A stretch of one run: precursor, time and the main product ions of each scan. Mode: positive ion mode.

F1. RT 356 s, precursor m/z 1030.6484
MINOR (0-8%):
707.4430, 786.4642
DOMINANT (33-100%):
1030.6466

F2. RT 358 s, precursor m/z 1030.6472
MINOR (0-8%):
707.4279
DOMINANT (33-100%):
1030.6483

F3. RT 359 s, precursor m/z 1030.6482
MINOR (0-8%):
707.4200, 714.4940, 786.4696
DOMINANT (33-100%):
1030.6478

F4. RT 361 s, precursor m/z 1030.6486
MINOR (0-8%):
226.9326, 483.2312
DOMINANT (33-100%):
1030.6495

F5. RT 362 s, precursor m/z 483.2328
MINOR (0-8%):
160.9297, 311.2823, 481.3651
INTERMEDIATE (8-33%):
144.9125, 329.2368
DOMINANT (33-100%):
142.9175, 483.2330

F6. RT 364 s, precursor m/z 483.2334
MINOR (0-8%):
181.0666, 228.2243, 283.2507, 309.1470, 481.2651
DOMINANT (33-100%):
142.9170, 483.2311

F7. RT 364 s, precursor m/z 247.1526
MINOR (0-8%):
98.0333, 125.0634, 172.0984
INTERMEDIATE (8-33%):
107.0348, 120.0571, 148.0660, 153.0449, 154.0525, 165.0945, 189.0947
DOMINANT (33-100%):
124.0641

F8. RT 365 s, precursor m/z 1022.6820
INTERMEDIATE (8-33%):
86.0696, 199.1642, 201.1062, 229.1029, 245.1746, 326.2356, 328.1774, 338.2231, 342.1930, 356.2364, 360.2032, 395.2582, 423.2565, 442.2698, 451.3167, 459.2776, 526.3586, 554.3530, 555.3549, 564.4014, 572.3627, 663.4742, 681.4752, 682.4867, 697.4389, 909.5989, 910.6028, 1004.6712, 1005.6754
DOMINANT (33-100%):
227.1603, 441.2671, 469.3227, 582.4117, 685.4500, 686.4557, 1022.6822

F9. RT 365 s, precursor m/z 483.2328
MINOR (0-8%):
144.9139, 221.0966, 256.2548, 283.2533, 480.2439
DOMINANT (33-100%):
142.9176, 483.2332

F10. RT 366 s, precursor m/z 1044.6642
MINOR (0-8%):
483.2306, 800.4843
DOMINANT (33-100%):
1044.6631

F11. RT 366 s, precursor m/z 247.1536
MINOR (0-8%):
98.0336, 107.0377, 125.0666, 165.0953
INTERMEDIATE (8-33%):
120.0575, 148.0673, 154.0529
DOMINANT (33-100%):
124.0635

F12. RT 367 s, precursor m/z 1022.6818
MINOR (0-8%):
326.2351, 526.3591, 994.6877
INTERMEDIATE (8-33%):
86.0689, 199.1640, 201.1062, 227.1605, 229.1034, 245.1719, 328.1780, 338.2242, 342.1943, 356.2347, 360.2045, 395.2586, 423.2534, 442.2689, 451.3126, 455.2809, 469.3236, 554.3535, 564.4005, 572.3651, 582.4103, 583.4150, 663.4734, 667.4387, 681.4802, 687.4573, 697.4396, 909.5958, 1004.6697
DOMINANT (33-100%):
441.2657, 685.4510, 686.4542, 1022.6816

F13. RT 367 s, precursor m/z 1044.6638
MINOR (0-8%):
707.4278, 931.5778
DOMINANT (33-100%):
1044.6641

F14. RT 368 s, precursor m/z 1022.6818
MINOR (0-8%):
910.6036
INTERMEDIATE (8-33%):
86.0695, 199.1640, 201.1073, 227.1608, 229.1035, 245.1731, 326.2346, 328.1775, 338.2236, 342.1944, 356.2355, 360.2055, 395.2610, 442.2686, 451.3123, 459.2772, 470.3263, 526.3574, 554.3536, 564.3995, 572.3645, 582.4110, 583.4132, 667.4402, 681.4822, 687.4554, 697.4386, 909.5966, 994.6857, 1004.6717
DOMINANT (33-100%):
441.2662, 469.3231, 685.4509, 686.4543, 1022.6809

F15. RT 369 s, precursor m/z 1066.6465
MINOR (0-8%):
724.4571, 725.4632, 729.4189, 1044.6675, 1048.6295, 1049.6403, 1050.6329, 1062.6382
DOMINANT (33-100%):
1066.6451

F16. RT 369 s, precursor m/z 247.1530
MINOR (0-8%):
83.0334, 98.0339, 125.0694, 154.0532, 172.0937
INTERMEDIATE (8-33%):
107.0337, 120.0572, 148.0659, 165.0939
DOMINANT (33-100%):
124.0642

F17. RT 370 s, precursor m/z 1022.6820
MINOR (0-8%):
667.4385
INTERMEDIATE (8-33%):
86.0695, 199.1644, 201.1068, 229.1033, 245.1724, 326.2350, 328.1772, 338.2233, 342.1939, 356.2358, 360.2047, 395.2589, 442.2703, 451.3119, 459.2779, 470.3285, 526.3572, 554.3532, 564.3976, 572.3626, 582.4102, 583.4135, 681.4816, 687.4548, 697.4394, 796.5114, 909.5943, 994.6823, 1004.6707
DOMINANT (33-100%):
227.1609, 441.2654, 469.3230, 685.4507, 686.4537, 1022.6802

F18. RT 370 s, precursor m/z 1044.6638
MINOR (0-8%):
707.4337
DOMINANT (33-100%):
1044.6630

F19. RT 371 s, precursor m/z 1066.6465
MINOR (0-8%):
523.4718, 724.4656, 1045.6869, 1049.6376
INTERMEDIATE (8-33%):
1048.6346
DOMINANT (33-100%):
1066.6442

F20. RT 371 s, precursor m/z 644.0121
MINOR (0-8%):
312.2894, 640.5881, 641.3171, 641.5925
INTERMEDIATE (8-33%):
255.2165, 284.2555, 311.2838
DOMINANT (33-100%):
283.2513, 641.4079, 642.4067

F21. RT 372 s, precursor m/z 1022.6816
INTERMEDIATE (8-33%):
86.0693, 199.1635, 201.1066, 229.1031, 245.1725, 326.2349, 328.1783, 342.1957, 356.2355, 360.2053, 395.2593, 423.2532, 442.2716, 451.3135, 455.2826, 470.3279, 526.3575, 554.3528, 564.4009, 572.3663, 583.4147, 663.4691, 667.4401, 681.4839, 687.4560, 697.4401, 909.5955, 1004.6759
DOMINANT (33-100%):
227.1613, 338.2243, 441.2648, 469.3232, 582.4088, 685.4523, 686.4538, 1022.6818

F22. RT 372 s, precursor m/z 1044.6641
MINOR (0-8%):
707.4403, 931.5889
DOMINANT (33-100%):
1044.6635

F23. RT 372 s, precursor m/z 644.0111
MINOR (0-8%):
211.0788, 256.2246, 311.2835, 313.2870, 640.4011, 640.5846, 641.5912
INTERMEDIATE (8-33%):
255.2186, 284.2535
DOMINANT (33-100%):
283.2500, 641.4087, 642.4103

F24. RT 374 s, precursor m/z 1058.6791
MINOR (0-8%):
814.4952
DOMINANT (33-100%):
1058.6805

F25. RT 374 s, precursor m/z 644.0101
MINOR (0-8%):
134.0350, 209.0612, 239.1108, 284.2557, 337.1528, 537.8276, 640.3975, 640.5888, 641.5829, 641.9231, 644.0115
INTERMEDIATE (8-33%):
255.2195, 311.2845
DOMINANT (33-100%):
283.2506, 641.4071, 642.4102

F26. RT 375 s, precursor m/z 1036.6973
MINOR (0-8%):
455.2830, 1019.6890
INTERMEDIATE (8-33%):
86.0694, 199.1639, 201.1065, 227.1608, 229.1038, 245.1731, 326.2346, 328.1782, 342.1937, 352.2404, 360.2048, 370.2520, 395.2580, 442.2684, 459.2770, 465.3281, 483.3402, 526.3580, 554.3542, 572.3644, 578.4164, 596.4266, 597.4299, 667.4387, 687.4581, 695.4965, 711.4545, 923.6110, 1008.7018, 1018.6869
DOMINANT (33-100%):
441.2660, 685.4507, 686.4530, 1036.6970

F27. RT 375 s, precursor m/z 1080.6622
MINOR (0-8%):
729.4341, 730.4061, 738.4718, 1058.6819, 1059.6969, 1062.6514, 1063.6575, 1064.6409, 1076.6615
DOMINANT (33-100%):
1080.6628

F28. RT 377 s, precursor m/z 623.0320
MINOR (0-8%):
125.9687, 269.9246, 287.9362, 289.9321, 290.9155, 291.9277, 329.9488, 333.9392, 353.9478, 373.9556, 395.9576, 457.9786, 478.9856
INTERMEDIATE (8-33%):
331.9450, 351.9517, 393.9639, 413.9717, 415.9677, 455.9825, 475.9908, 541.0056
DOMINANT (33-100%):
477.9850, 540.0041, 558.0147, 623.0314

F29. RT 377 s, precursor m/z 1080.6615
MINOR (0-8%):
729.4156, 738.4810, 1058.6842, 1059.6760, 1060.6810, 1062.6489, 1063.6558, 1064.6520, 1076.6698
DOMINANT (33-100%):
1080.6614

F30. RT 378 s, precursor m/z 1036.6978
MINOR (0-8%):
677.4860, 810.5213
INTERMEDIATE (8-33%):
86.0695, 199.1635, 201.1070, 227.1609, 229.1039, 245.1729, 326.2350, 328.1780, 342.1928, 352.2403, 360.2063, 370.2522, 395.2588, 442.2673, 459.2763, 465.3282, 484.3423, 554.3523, 572.3658, 578.4149, 596.4268, 597.4289, 667.4390, 687.4545, 695.4954, 711.4535, 923.6101, 924.6157, 1018.6843
DOMINANT (33-100%):
441.2657, 483.3392, 685.4503, 686.4547, 1036.6971

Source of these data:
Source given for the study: Skin microbe isolates
Instrument: impact HD
Medium: TSB
Extract: SPE HLB, 100% MeOH elution
Material: culture extract of skin isolate
Setting: human skin isolate
Title: Human Skin Microbiome Isolates
Repository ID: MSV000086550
